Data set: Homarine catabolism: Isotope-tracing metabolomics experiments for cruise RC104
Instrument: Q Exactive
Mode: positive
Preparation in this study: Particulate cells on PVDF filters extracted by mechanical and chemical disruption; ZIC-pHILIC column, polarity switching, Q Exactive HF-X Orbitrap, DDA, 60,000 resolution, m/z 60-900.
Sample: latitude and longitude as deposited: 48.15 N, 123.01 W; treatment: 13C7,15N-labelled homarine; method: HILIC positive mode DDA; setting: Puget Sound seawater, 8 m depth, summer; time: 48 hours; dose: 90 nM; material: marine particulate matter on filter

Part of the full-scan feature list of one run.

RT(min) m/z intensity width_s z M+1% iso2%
16.61 109.0763 8.2e3 13 - - -
16.61 77.0392 7.9e3 81 - - -
16.61 175.1228 7.8e3 75 - - -
16.64 248.0547 1.0e4 80 - - -
16.64 110.0603 7.8e3 39 - - -
16.66 135.0474 2.0e4 8 - - -
16.68 116.0708 4.1e4 29 - - -
16.68 142.0861 8.4e3 14 - - -
16.68 158.9860 8.2e3 57 - - -
16.71 133.0971 6.0e4 32 - - -
16.71 240.9529 9.2e3 125 - - -
16.71 106.0378 8.8e3 15 - - -
16.71 475.9604 8.5e3 80 - - -
16.73 95.0495 5.3e4 14 - - -
16.73 115.0868 1.1e4 28 - - -
16.73 520.3546 7.8e3 49 - - -
16.75 73.0772 7.9e3 44 - - -
16.77 242.0194 8.5e3 47 - - -
16.80 186.1851 9.1e3 90 - - -
16.80 290.2685 9.1e3 19 - - -
16.82 123.3942 1.0e4 12 - - -
16.82 99.9877 8.1e3 46 - - -
16.82 163.5245 8.0e3 14 - - -
16.84 95.0495 4.8e4 10 - - -
16.86 438.9973 8.6e3 33 - - -
16.86 164.6117 8.3e3 6 - - -
16.86 145.9342 8.2e3 70 - - -
16.91 180.0728 1.1e4 22 - - -
16.91 474.9642 8.1e3 43 - - -
16.93 141.0063 1.6e4 13 - - -
16.93 185.0259 9.5e3 51 - - -
16.96 135.1015 1.3e4 269 - - -
16.96 88.0891 1.1e4 47 - - -
16.98 201.0011 7.9e3 41 - - -
17.01 198.0115 8.4e3 13 - - -
17.01 179.0102 8.3e3 17 - - -
17.01 230.0843 7.9e3 106 - - -
17.03 101.0349 8.1e3 13 - - -
17.03 186.0359 8.0e3 30 - - -
17.05 126.0349 8.6e3 29 - - -
17.05 520.3544 7.8e3 56 - - -
17.07 95.0495 5.6e4 30 - - -
17.07 144.1018 8.7e3 25 - - -
17.10 193.1335 1.1e4 15 - - -
17.10 198.1276 1.0e4 145 - - -
17.10 145.1083 9.0e3 54 - - -
17.12 146.0753 2.2e4 7 - - -
17.12 252.1440 1.9e4 8 - - -
17.12 159.0170 1.2e4 21 - - -
17.12 138.0549 8.8e3 43 - - -
17.16 167.0676 6.2e4 203 - - -
17.16 436.3417 8.9e3 37 - - -
17.16 163.0753 8.0e3 21 - - -
17.16 73.0403 7.6e3 39 - - -
17.19 542.9396 1.0e4 40 - - -
17.19 95.0859 9.8e3 271 - - -
17.19 229.0721 8.7e3 14 - - -
17.24 179.0538 3.0e4 107 - - -
17.24 115.0589 1.8e4 39 - - -
17.24 73.0782 9.1e3 42 - - -
17.24 106.0528 9.1e3 38 - - -
17.24 167.0126 8.4e3 30 - - -
17.28 165.0508 1.0e4 153 - - -
17.28 359.1382 9.2e3 127 - - -
17.28 558.9172 7.7e3 34 - - -
17.30 115.0602 1.4e4 45 - - -
17.33 163.5244 1.0e4 10 - - -
17.33 122.6881 9.5e3 10 - - -
17.33 390.9393 8.6e3 10 - - -
17.35 165.0639 6.4e4 112 - - -
17.39 69.0454 1.6e4 278 - - -
17.42 117.1024 8.8e3 98 - - -
17.44 175.1229 7.7e3 31 - - -
17.46 158.1650 3.5e4 403 - - -
17.46 358.2008 1.2e4 93 - - -
17.46 106.0379 8.6e3 21 - - -
17.49 181.1626 1.0e4 114 - - -
17.51 97.0400 1.4e4 38 - - -
17.51 438.9974 1.3e4 21 - - -
17.51 434.9293 8.0e3 49 - - -
17.51 243.0164 7.7e3 18 - - -
17.54 344.9550 1.1e4 176 - - -
17.54 178.1225 9.1e3 72 - - -
17.54 186.1852 8.0e3 38 - - -
17.56 73.0776 8.4e3 48 - - -
17.56 112.0874 8.3e3 7 - - -
17.56 286.9854 8.2e3 7 - - -
17.58 95.0495 5.3e4 11 - - -
17.58 283.9537 1.0e4 126 - - -
17.58 229.1990 9.2e3 49 - - -
17.58 118.1228 8.4e3 67 - - -
17.58 330.9749 8.0e3 58 - - -
17.58 190.0497 7.7e3 22 - - -
17.61 201.0011 9.5e3 28 - - -
17.61 164.6118 8.4e3 58 - - -
17.63 123.3942 9.0e3 49 - - -
17.66 88.1126 1.0e4 101 - - -
17.66 289.9580 8.5e3 25 - - -
17.66 319.1145 8.4e3 81 - - -
17.66 103.0869 7.9e3 75 - - -
